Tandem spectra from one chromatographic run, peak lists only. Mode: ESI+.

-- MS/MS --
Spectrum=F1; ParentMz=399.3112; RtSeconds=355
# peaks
[100.894, 6]
[123.120, 10]
[144.003, 7]
[183.008, 9]
[187.016, 7]
[192.921, 5]
[217.034, 8]
[252.084, 9]
[261.993, 12]
[266.935, 7]
[273.967, 8]
[274.804, 8]
[312.900, 6]
[316.913, 6]
[317.179, 6]
[330.053, 8]
[331.406, 13]
[336.190, 5]
[337.210, 9]
[341.178, 12]
[356.874, 8]
[376.897, 6]
[377.056, 10]
[379.330, 6]
[380.253, 10]
[387.273, 5]
[397.313, 6]
[397.336, 5]
[397.760, 4]
[399.308, 100]

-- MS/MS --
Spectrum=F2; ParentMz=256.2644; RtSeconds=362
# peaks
[150.991, 11]
[159.942, 12]
[178.065, 6]
[194.969, 9]
[199.028, 6]
[210.925, 7]
[214.221, 7]
[215.884, 6]
[229.024, 10]
[233.901, 11]
[251.934, 7]
[256.264, 100]

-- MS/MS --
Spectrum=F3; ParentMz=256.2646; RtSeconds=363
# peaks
[107.084, 6]
[116.068, 6]
[147.013, 6]
[147.118, 7]
[156.010, 5]
[206.998, 6]
[213.080, 7]
[213.915, 5]
[214.213, 6]
[215.075, 4]
[217.888, 5]
[222.144, 7]
[231.900, 12]
[234.939, 6]
[239.028, 6]
[256.262, 100]

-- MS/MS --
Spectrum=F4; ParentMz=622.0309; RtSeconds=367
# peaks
[175.128, 8]
[202.858, 7]
[208.925, 5]
[224.915, 6]
[245.929, 7]
[246.915, 10]
[284.941, 6]
[288.978, 6]
[290.009, 5]
[291.975, 5]
[311.993, 6]
[312.922, 6]
[321.085, 6]
[331.952, 9]
[354.865, 8]
[382.785, 8]
[389.400, 7]
[435.842, 5]
[475.994, 6]
[477.986, 7]
[480.845, 5]
[491.014, 6]
[507.044, 7]
[535.756, 7]
[539.998, 12]
[545.868, 5]
[555.213, 6]
[561.437, 6]
[561.885, 6]
[572.219, 6]
[575.767, 6]
[580.048, 6]
[595.529, 7]
[619.475, 6]
[620.390, 9]
[622.030, 100]

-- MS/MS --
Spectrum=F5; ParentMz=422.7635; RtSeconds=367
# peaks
[125.002, 28]
[133.089, 14]
[163.018, 17]
[180.950, 7]
[219.177, 7]
[240.092, 8]
[242.846, 8]
[250.052, 15]
[264.872, 7]
[268.984, 10]
[282.920, 12]
[290.949, 13]
[304.941, 10]
[317.010, 7]
[317.373, 11]
[324.937, 8]
[341.328, 9]
[343.190, 17]
[349.037, 11]
[357.285, 12]
[367.104, 6]
[367.196, 100]
[368.200, 33]
[369.771, 8]
[375.217, 7]
[377.908, 10]
[378.805, 9]
[381.254, 7]
[381.945, 10]
[385.220, 16]
[388.864, 9]
[389.286, 20]
[394.426, 12]
[397.853, 8]
[406.073, 11]
[412.779, 7]

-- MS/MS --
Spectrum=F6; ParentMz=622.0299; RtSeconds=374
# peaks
[86.096, 7]
[166.993, 6]
[184.079, 14]
[188.019, 6]
[236.929, 6]
[247.930, 18]
[251.916, 8]
[292.928, 6]
[299.966, 6]
[308.374, 7]
[333.954, 7]
[352.968, 7]
[365.117, 6]
[365.442, 7]
[414.412, 7]
[415.987, 7]
[416.976, 7]
[418.141, 9]
[421.124, 7]
[456.005, 8]
[478.001, 9]
[478.992, 10]
[540.007, 19]
[543.870, 7]
[547.937, 7]
[559.025, 7]
[561.034, 6]
[564.117, 7]
[570.723, 6]
[573.363, 6]
[575.958, 7]
[587.055, 6]
[599.023, 6]
[612.458, 6]
[619.384, 12]
[622.036, 100]

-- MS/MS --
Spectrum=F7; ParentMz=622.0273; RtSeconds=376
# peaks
[125.011, 7]
[142.981, 9]
[162.982, 8]
[199.067, 7]
[245.937, 8]
[248.799, 13]
[267.939, 7]
[303.012, 13]
[311.949, 9]
[349.378, 10]
[351.933, 7]
[376.867, 12]
[391.756, 7]
[393.767, 13]
[451.703, 8]
[465.015, 9]
[471.162, 8]
[481.019, 13]
[491.370, 13]
[501.654, 9]
[506.125, 8]
[527.805, 14]
[530.896, 10]
[534.905, 9]
[536.769, 10]
[543.422, 11]
[558.668, 10]
[574.951, 8]
[578.608, 10]
[588.259, 8]
[594.447, 9]
[596.835, 7]
[599.028, 9]
[610.861, 11]
[619.367, 8]
[622.024, 100]

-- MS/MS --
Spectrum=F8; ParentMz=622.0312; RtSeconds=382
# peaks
[135.118, 8]
[152.933, 7]
[201.023, 6]
[216.955, 8]
[237.934, 10]
[265.913, 7]
[269.121, 12]
[291.780, 6]
[293.864, 8]
[331.339, 8]
[332.269, 7]
[351.056, 7]
[390.935, 12]
[393.965, 18]
[396.950, 9]
[407.174, 7]
[413.986, 11]
[415.326, 8]
[449.044, 8]
[449.900, 8]
[450.991, 7]
[456.128, 7]
[478.008, 11]
[531.325, 7]
[539.962, 10]
[540.172, 7]
[540.994, 7]
[541.028, 8]
[558.012, 11]
[558.912, 7]
[574.770, 9]
[592.462, 7]
[606.754, 7]
[609.039, 7]
[619.368, 11]
[622.031, 100]

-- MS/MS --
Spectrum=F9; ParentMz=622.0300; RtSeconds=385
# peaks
[139.039, 7]
[201.997, 7]
[238.867, 9]
[238.955, 9]
[243.937, 8]
[329.953, 9]
[335.725, 7]
[338.329, 10]
[351.959, 9]
[352.950, 11]
[353.899, 7]
[356.994, 7]
[398.776, 10]
[412.664, 9]
[421.019, 8]
[421.131, 8]
[452.750, 10]
[457.987, 9]
[460.454, 7]
[472.692, 8]
[477.997, 17]
[485.730, 11]
[495.087, 8]
[517.129, 8]
[519.372, 12]
[524.370, 9]
[558.042, 7]
[559.810, 7]
[563.693, 9]
[564.902, 7]
[568.364, 8]
[577.241, 11]
[619.157, 10]
[619.368, 7]
[620.375, 12]
[622.030, 100]

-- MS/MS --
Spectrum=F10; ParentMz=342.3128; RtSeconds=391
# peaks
[79.090, 5]
[81.068, 3]
[83.086, 3]
[97.060, 3]
[109.101, 3]
[111.109, 3]
[113.098, 3]
[114.093, 4]
[121.102, 5]
[139.141, 3]
[146.975, 3]
[153.134, 4]
[154.111, 3]
[164.154, 4]
[165.168, 4]
[166.985, 3]
[176.010, 3]
[177.006, 3]
[185.996, 4]
[212.207, 3]
[247.240, 3]
[250.943, 4]
[265.251, 7]
[278.105, 4]
[282.241, 9]
[282.282, 100]
[283.282, 25]
[286.264, 3]
[299.730, 3]
[301.207, 4]
[301.256, 14]
[301.754, 11]
[303.762, 4]
[304.878, 4]
[322.771, 3]
[340.204, 3]

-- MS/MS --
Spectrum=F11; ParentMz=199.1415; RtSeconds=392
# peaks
[76.929, 68]
[83.088, 71]
[97.065, 100]
[133.977, 87]
[143.082, 65]
[156.989, 77]
[174.044, 35]
[176.086, 84]
[177.957, 71]
[179.129, 84]
[180.075, 84]
[181.128, 48]
[181.152, 65]

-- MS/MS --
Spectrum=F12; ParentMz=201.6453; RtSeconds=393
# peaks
[125.974, 34]
[133.978, 33]
[146.959, 27]
[155.973, 23]
[158.015, 17]
[170.130, 33]
[177.997, 46]
[179.131, 49]
[184.065, 29]
[188.128, 100]
[190.133, 63]
[199.140, 27]

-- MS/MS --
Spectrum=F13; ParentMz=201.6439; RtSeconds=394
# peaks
[84.960, 47]
[97.019, 56]
[102.970, 35]
[132.990, 51]
[133.989, 42]
[160.858, 75]
[174.998, 78]
[178.815, 38]
[178.836, 27]
[180.075, 51]
[183.964, 47]
[184.034, 47]
[188.040, 44]
[188.139, 95]
[190.131, 100]
[197.050, 27]
[199.143, 60]

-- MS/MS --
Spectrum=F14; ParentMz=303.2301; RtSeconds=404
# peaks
[93.069, 6]
[107.077, 7]
[118.924, 8]
[119.087, 6]
[135.923, 5]
[149.897, 5]
[172.914, 5]
[174.953, 5]
[178.114, 7]
[184.866, 6]
[210.885, 8]
[211.162, 5]
[212.912, 12]
[213.042, 8]
[220.868, 5]
[230.117, 5]
[238.827, 3]
[238.883, 4]
[243.064, 5]
[247.903, 3]
[251.888, 7]
[255.922, 3]
[260.902, 7]
[262.906, 5]
[262.925, 4]
[263.070, 8]
[263.189, 6]
[272.910, 9]
[280.926, 4]
[283.857, 7]
[303.235, 100]

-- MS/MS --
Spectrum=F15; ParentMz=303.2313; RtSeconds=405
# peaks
[162.911, 5]
[163.911, 8]
[172.977, 6]
[180.919, 5]
[181.102, 6]
[181.127, 6]
[202.956, 7]
[211.100, 5]
[236.890, 4]
[252.913, 6]
[267.945, 4]
[280.906, 5]
[282.203, 9]
[296.874, 4]
[301.029, 5]
[303.229, 100]

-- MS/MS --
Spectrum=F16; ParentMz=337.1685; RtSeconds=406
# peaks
[116.990, 29]
[132.980, 17]
[143.006, 26]
[151.097, 20]
[154.028, 17]
[157.017, 15]
[159.045, 16]
[163.890, 22]
[169.020, 16]
[174.990, 19]
[177.961, 19]
[181.009, 20]
[186.984, 18]
[189.009, 29]
[193.054, 17]
[196.862, 16]
[207.038, 13]
[225.044, 14]
[228.900, 22]
[230.880, 16]
[253.079, 42]
[255.826, 15]
[277.911, 21]
[289.008, 26]
[293.847, 16]
[296.782, 14]
[304.072, 23]
[311.858, 16]
[313.938, 16]
[314.298, 16]
[319.193, 16]
[320.178, 16]
[326.913, 19]
[335.160, 38]
[335.330, 28]
[337.170, 100]

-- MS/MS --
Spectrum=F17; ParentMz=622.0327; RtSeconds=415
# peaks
[208.979, 7]
[214.992, 9]
[245.942, 14]
[247.913, 8]
[269.925, 7]
[270.003, 7]
[287.941, 12]
[288.996, 5]
[306.824, 6]
[310.000, 6]
[357.892, 10]
[372.716, 6]
[378.960, 8]
[394.967, 6]
[400.863, 7]
[413.981, 9]
[415.965, 10]
[423.983, 7]
[439.055, 7]
[442.062, 7]
[442.735, 6]
[452.210, 6]
[465.050, 8]
[465.203, 8]
[475.997, 9]
[483.222, 8]
[539.997, 25]
[547.208, 8]
[555.630, 6]
[560.679, 9]
[570.762, 8]
[584.669, 7]
[590.048, 7]
[602.004, 6]
[619.400, 7]
[622.031, 100]

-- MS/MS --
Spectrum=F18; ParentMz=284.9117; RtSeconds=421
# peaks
[113.966, 80]
[133.973, 62]
[160.884, 56]
[164.996, 54]
[195.874, 42]
[204.865, 36]
[217.155, 42]
[218.871, 40]
[228.908, 66]
[229.899, 40]
[230.882, 40]
[231.901, 82]
[236.881, 52]
[238.885, 48]
[238.911, 36]
[244.140, 62]
[247.911, 44]
[251.914, 76]
[256.875, 28]
[259.891, 32]
[261.892, 76]
[262.891, 40]
[263.849, 46]
[263.900, 48]
[264.892, 40]
[265.269, 34]
[267.897, 32]
[277.872, 34]
[279.913, 100]
[280.908, 26]
[283.290, 36]

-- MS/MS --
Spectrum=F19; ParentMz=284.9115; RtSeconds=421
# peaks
[74.931, 19]
[96.087, 21]
[118.000, 19]
[131.000, 22]
[138.962, 21]
[143.140, 20]
[210.888, 13]
[215.896, 13]
[228.897, 24]
[230.897, 15]
[231.899, 10]
[233.860, 15]
[233.903, 29]
[238.873, 15]
[240.879, 18]
[242.250, 20]
[243.885, 24]
[251.906, 13]
[256.805, 13]
[256.890, 27]
[258.889, 20]
[258.915, 28]
[261.898, 100]
[262.904, 9]
[269.228, 15]
[278.950, 21]
[279.906, 28]
[280.896, 17]
[282.789, 17]
[283.281, 21]

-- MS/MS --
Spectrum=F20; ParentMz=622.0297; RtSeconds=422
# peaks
[104.110, 8]
[168.081, 10]
[209.959, 7]
[214.918, 7]
[241.947, 6]
[248.923, 13]
[248.991, 11]
[254.950, 8]
[267.974, 7]
[270.010, 8]
[285.954, 7]
[311.943, 8]
[314.946, 8]
[353.904, 9]
[355.974, 8]
[379.856, 9]
[391.995, 9]
[433.951, 7]
[455.982, 7]
[458.726, 12]
[475.995, 12]
[521.005, 7]
[524.044, 8]
[526.697, 9]
[540.009, 13]
[543.817, 9]
[548.238, 12]
[548.709, 9]
[555.664, 8]
[558.745, 6]
[558.976, 10]
[563.709, 11]
[564.427, 8]
[579.727, 12]
[619.358, 19]
[622.031, 100]

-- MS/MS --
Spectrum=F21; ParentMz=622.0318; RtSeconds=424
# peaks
[83.059, 8]
[123.015, 9]
[143.022, 11]
[207.959, 6]
[228.968, 7]
[267.931, 7]
[329.950, 7]
[331.950, 6]
[333.816, 6]
[334.955, 9]
[336.794, 7]
[372.312, 7]
[386.938, 7]
[400.733, 9]
[400.814, 6]
[409.721, 7]
[413.976, 7]
[416.980, 6]
[424.852, 7]
[499.746, 9]
[502.010, 7]
[520.199, 6]
[529.740, 6]
[530.154, 11]
[539.937, 6]
[539.994, 10]
[540.033, 9]
[559.724, 6]
[566.924, 7]
[572.667, 8]
[573.012, 8]
[576.584, 6]
[577.332, 8]
[619.364, 9]
[620.390, 6]
[622.027, 100]

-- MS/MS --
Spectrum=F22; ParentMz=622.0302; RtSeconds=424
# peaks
[213.122, 9]
[217.042, 13]
[245.947, 9]
[248.980, 10]
[264.933, 9]
[285.960, 9]
[286.782, 8]
[287.947, 14]
[293.866, 12]
[307.957, 8]
[309.952, 9]
[332.222, 9]
[344.979, 10]
[356.418, 8]
[360.155, 10]
[371.971, 8]
[395.968, 12]
[400.677, 8]
[413.973, 12]
[431.717, 8]
[451.676, 8]
[455.986, 9]
[473.685, 10]
[477.987, 13]
[494.709, 8]
[540.006, 8]
[551.303, 10]
[553.682, 8]
[560.218, 9]
[562.590, 9]
[567.766, 10]
[575.384, 8]
[600.911, 10]
[608.678, 8]
[619.373, 26]
[622.031, 100]

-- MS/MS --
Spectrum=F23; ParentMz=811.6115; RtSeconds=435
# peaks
[184.073, 100]
[185.077, 8]
[186.075, 3]
[807.569, 11]
[808.575, 10]
[811.600, 12]

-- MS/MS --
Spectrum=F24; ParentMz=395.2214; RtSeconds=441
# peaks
[115.959, 12]
[125.987, 7]
[142.000, 8]
[155.039, 11]
[156.013, 8]
[157.975, 7]
[158.992, 10]
[163.035, 13]
[165.023, 9]
[171.015, 12]
[173.016, 8]
[174.896, 11]
[176.983, 11]
[189.980, 8]
[193.016, 8]
[203.023, 16]
[211.027, 8]
[217.059, 12]
[267.096, 9]
[273.089, 11]
[290.124, 7]
[293.989, 11]
[299.118, 8]
[312.173, 8]
[315.225, 9]
[331.184, 12]
[334.146, 12]
[349.847, 8]
[351.188, 8]
[354.194, 11]
[356.812, 10]
[367.198, 100]
[368.205, 12]
[370.198, 11]
[372.201, 41]
[390.207, 9]

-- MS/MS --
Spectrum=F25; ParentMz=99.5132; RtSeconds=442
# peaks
[74.935, 12]
[78.980, 23]
[79.017, 34]
[88.004, 32]
[88.024, 16]
[96.011, 36]
[97.011, 100]
[97.030, 42]
[98.007, 18]

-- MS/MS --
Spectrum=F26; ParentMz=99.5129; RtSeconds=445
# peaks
[86.999, 29]
[88.005, 24]
[90.950, 22]
[96.011, 35]
[97.008, 100]
[97.068, 23]
[98.011, 20]

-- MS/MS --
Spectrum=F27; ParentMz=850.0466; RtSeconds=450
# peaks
[117.960, 9]
[137.992, 6]
[146.971, 7]
[184.076, 9]
[287.824, 7]
[315.925, 9]
[337.112, 7]
[488.723, 8]
[491.973, 10]
[516.173, 8]
[523.966, 7]
[537.698, 7]
[549.565, 8]
[556.621, 8]
[561.942, 8]
[572.452, 12]
[593.573, 8]
[635.970, 8]
[678.041, 7]
[695.995, 8]
[701.051, 6]
[746.722, 8]
[748.909, 7]
[750.336, 7]
[752.748, 8]
[767.529, 8]
[774.210, 10]
[776.588, 13]
[786.043, 8]
[787.026, 10]
[789.725, 9]
[808.001, 100]
[808.986, 14]
[836.552, 7]
[846.559, 8]
[850.046, 33]

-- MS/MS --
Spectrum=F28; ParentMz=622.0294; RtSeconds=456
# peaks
[87.036, 5]
[117.092, 13]
[134.086, 6]
[187.024, 4]
[189.005, 4]
[211.150, 4]
[212.913, 6]
[221.066, 8]
[233.175, 11]
[250.915, 4]
[255.095, 5]
[274.927, 4]
[287.953, 6]
[311.952, 6]
[313.201, 7]
[316.766, 4]
[339.249, 5]
[371.657, 6]
[393.975, 7]
[395.973, 4]
[396.867, 6]
[455.230, 4]
[458.002, 7]
[465.365, 8]
[489.238, 10]
[536.001, 4]
[536.609, 5]
[537.649, 5]
[540.991, 4]
[549.387, 4]
[562.066, 6]
[586.639, 4]
[590.540, 5]
[615.201, 5]
[619.369, 13]
[622.030, 100]

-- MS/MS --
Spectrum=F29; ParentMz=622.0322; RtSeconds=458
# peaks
[117.092, 21]
[137.112, 7]
[163.014, 7]
[217.992, 5]
[225.936, 6]
[229.920, 6]
[247.927, 6]
[248.894, 7]
[257.052, 9]
[288.932, 5]
[331.948, 5]
[332.963, 6]
[339.226, 12]
[340.174, 5]
[340.234, 12]
[345.843, 5]
[351.954, 10]
[363.002, 5]
[382.782, 5]
[387.204, 7]
[387.991, 8]
[413.979, 9]
[422.689, 10]
[442.312, 8]
[475.922, 6]
[475.945, 7]
[500.007, 8]
[531.315, 6]
[538.666, 6]
[539.997, 6]
[540.028, 7]
[594.581, 8]
[606.664, 5]
[619.371, 16]
[620.369, 7]
[622.027, 100]

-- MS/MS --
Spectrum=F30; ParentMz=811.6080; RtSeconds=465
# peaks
[124.999, 3]
[184.074, 100]
[185.079, 8]
[807.572, 7]
[808.573, 10]
[811.603, 20]

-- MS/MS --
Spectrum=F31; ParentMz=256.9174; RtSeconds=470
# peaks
[85.095, 31]
[126.967, 22]
[151.981, 36]
[177.166, 25]
[202.092, 36]
[206.999, 22]
[212.924, 40]
[215.951, 19]
[233.869, 31]
[233.902, 100]
[246.901, 14]
[251.905, 23]
[253.902, 18]

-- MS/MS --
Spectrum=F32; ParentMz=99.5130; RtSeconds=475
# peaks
[79.001, 17]
[88.008, 15]
[88.030, 14]
[89.001, 26]
[97.010, 100]

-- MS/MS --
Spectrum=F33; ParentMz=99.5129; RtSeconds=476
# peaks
[74.938, 9]
[87.006, 14]
[88.006, 20]
[92.949, 7]
[96.010, 22]
[97.011, 100]

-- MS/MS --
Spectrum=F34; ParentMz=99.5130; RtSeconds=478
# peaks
[87.006, 51]
[87.996, 28]
[97.010, 100]
[97.031, 19]

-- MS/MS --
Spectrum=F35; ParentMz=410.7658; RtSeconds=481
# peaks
[82.941, 12]
[95.087, 16]
[112.987, 23]
[121.101, 12]
[125.000, 10]
[159.033, 11]
[162.994, 14]
[164.018, 13]
[175.011, 9]
[184.073, 22]
[199.001, 10]
[206.978, 13]
[223.981, 12]
[228.135, 14]
[238.256, 10]
[243.069, 15]
[263.010, 13]
[281.034, 11]
[289.034, 11]
[306.883, 17]
[319.816, 15]
[323.849, 11]
[325.831, 12]
[337.213, 13]
[343.194, 100]
[344.192, 14]
[348.818, 11]
[358.179, 13]
[361.172, 25]
[361.206, 13]
[361.224, 16]
[371.262, 10]
[371.986, 19]
[399.345, 21]
[408.247, 12]
[410.768, 34]

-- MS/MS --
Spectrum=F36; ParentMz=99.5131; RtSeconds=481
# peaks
[94.945, 14]
[96.943, 13]
[97.011, 100]

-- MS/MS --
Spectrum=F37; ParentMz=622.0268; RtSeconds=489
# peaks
[162.994, 11]
[164.964, 10]
[165.946, 13]
[184.985, 8]
[202.869, 11]
[206.953, 8]
[210.912, 9]
[212.052, 7]
[227.923, 8]
[243.931, 8]
[274.935, 10]
[285.947, 10]
[288.934, 7]
[289.951, 8]
[293.017, 11]
[321.036, 9]
[347.111, 15]
[371.968, 16]
[373.971, 9]
[401.746, 11]
[404.776, 10]
[406.833, 15]
[409.447, 10]
[416.813, 9]
[435.052, 9]
[437.979, 13]
[473.266, 10]
[477.978, 13]
[515.320, 10]
[519.189, 10]
[540.001, 13]
[541.006, 8]
[559.254, 9]
[585.040, 8]
[619.372, 24]
[622.029, 100]

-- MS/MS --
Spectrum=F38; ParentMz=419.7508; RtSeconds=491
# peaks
[86.095, 54]
[115.966, 25]
[125.001, 69]
[140.949, 34]
[140.980, 29]
[145.022, 33]
[163.008, 61]
[168.990, 27]
[174.903, 39]
[174.991, 59]
[184.075, 89]
[197.068, 33]
[205.018, 49]
[209.046, 49]
[229.034, 45]
[231.038, 40]
[234.948, 27]
[235.095, 36]
[249.097, 35]
[252.021, 33]
[255.075, 33]
[270.010, 28]
[283.250, 37]
[284.276, 27]
[293.131, 28]
[330.809, 27]
[333.167, 25]
[335.144, 31]
[339.227, 41]
[359.702, 29]
[361.168, 100]
[361.432, 28]
[363.165, 40]
[372.012, 28]
[373.720, 71]
[399.779, 41]

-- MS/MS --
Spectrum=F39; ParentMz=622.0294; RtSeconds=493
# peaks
[83.020, 11]
[175.129, 7]
[184.077, 9]
[203.016, 9]
[212.919, 8]
[247.930, 7]
[288.985, 7]
[289.944, 8]
[290.909, 9]
[302.172, 8]
[329.818, 9]
[333.361, 9]
[333.963, 7]
[354.690, 9]
[379.057, 7]
[379.433, 9]
[386.824, 7]
[415.384, 8]
[416.952, 7]
[445.222, 9]
[455.987, 8]
[500.029, 8]
[514.622, 6]
[522.369, 6]
[532.149, 12]
[541.022, 6]
[548.887, 9]
[551.663, 8]
[558.016, 9]
[560.796, 8]
[576.648, 8]
[583.035, 7]
[584.197, 7]
[619.360, 47]
[620.380, 8]
[622.023, 100]

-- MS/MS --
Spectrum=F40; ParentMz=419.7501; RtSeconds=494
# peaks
[116.965, 48]
[140.981, 46]
[143.004, 46]
[165.021, 52]
[169.020, 43]
[180.992, 44]
[184.034, 46]
[184.070, 100]
[188.996, 59]
[193.014, 41]
[194.961, 54]
[196.025, 52]
[199.028, 39]
[207.037, 50]
[211.035, 70]
[219.947, 59]
[221.037, 46]
[223.057, 43]
[225.044, 41]
[229.033, 44]
[239.052, 91]
[241.040, 50]
[257.083, 43]
[263.046, 50]
[270.011, 52]
[271.289, 69]
[272.021, 44]
[279.087, 43]
[281.103, 44]
[309.162, 98]
[328.334, 54]
[359.159, 46]
[361.178, 80]
[362.173, 54]
[367.203, 50]
[389.768, 48]

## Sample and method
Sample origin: Mus musculus
Instrument: Bruker impact HD (Q-TOF)
Preparation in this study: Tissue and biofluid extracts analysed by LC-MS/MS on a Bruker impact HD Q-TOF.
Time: embryonic day 17.5
Treatment: saline (vehicle control)
Material: serum
Title: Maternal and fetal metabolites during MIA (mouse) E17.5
